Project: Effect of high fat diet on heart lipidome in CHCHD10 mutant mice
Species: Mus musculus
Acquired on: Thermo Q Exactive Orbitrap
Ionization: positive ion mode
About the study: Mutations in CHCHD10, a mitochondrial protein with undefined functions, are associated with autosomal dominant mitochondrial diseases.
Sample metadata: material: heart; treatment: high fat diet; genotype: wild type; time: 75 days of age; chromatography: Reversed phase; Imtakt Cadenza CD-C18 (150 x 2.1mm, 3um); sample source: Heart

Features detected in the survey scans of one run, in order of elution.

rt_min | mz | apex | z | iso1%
15.38 | 1195.3301 | 3.7e5 | 2 | 159
15.38 | 637.3071 | 3.0e5 | - | -
15.40 | 739.5446 | 5.9e5 | - | -
15.40 | 888.7112 | 3.6e5 | - | -
15.40 | 991.6360 | 3.6e5 | 1 | 61
15.40 | 764.5142 | 3.6e5 | - | -
15.40 | 884.4939 | 3.3e5 | - | -
15.40 | 888.5121 | 3.3e5 | - | -
15.42 | 782.6273 | 3.0e6 | 1 | 46
15.42 | 805.0502 | 1.1e6 | - | -
15.42 | 372.3182 | 1.0e6 | - | -
15.44 | 874.5387 | 1.3e6 | 1 | 47
15.44 | 868.5286 | 1.2e6 | 1 | 64
15.44 | 840.6213 | 1.1e6 | 1 | 58
15.44 | 569.5405 | 1.0e6 | - | -
15.44 | 851.5517 | 5.2e5 | - | -
15.44 | 867.5205 | 4.0e5 | - | -
15.44 | 776.5599 | 4.0e5 | - | -
15.44 | 845.5863 | 3.1e5 | - | -
15.46 | 784.4960 | 7.4e5 | - | -
15.46 | 861.5452 | 5.6e5 | - | -
15.46 | 760.5601 | 5.0e5 | 1 | 49
15.46 | 875.6352 | 4.0e5 | - | -
15.48 | 762.5062 | 3.8e6 | 1 | 46
15.48 | 846.5980 | 7.4e5 | - | -
15.48 | 526.4304 | 2.5e5 | - | -
15.50 | 569.3630 | 5.9e5 | - | -
15.50 | 724.6298 | 5.4e5 | - | -
15.50 | 838.5336 | 3.9e5 | 1 | 71
15.50 | 633.5078 | 2.8e5 | - | -
15.52 | 688.4894 | 3.3e5 | - | -
15.54 | 704.5224 | 5.8e5 | 1 | 36
15.54 | 1064.8154 | 3.1e5 | - | -
15.55 | 337.2732 | 2.5e5 | - | -
15.55 | 313.2731 | 2.4e5 | - | -
15.57 | 719.5686 | 5.8e6 | 1 | 45
15.57 | 791.4792 | 2.1e6 | 1 | 50
15.57 | 785.4691 | 2.1e6 | 1 | 44
15.57 | 792.5778 | 1.6e6 | 1 | 51
15.57 | 715.5745 | 5.4e5 | 1 | 62
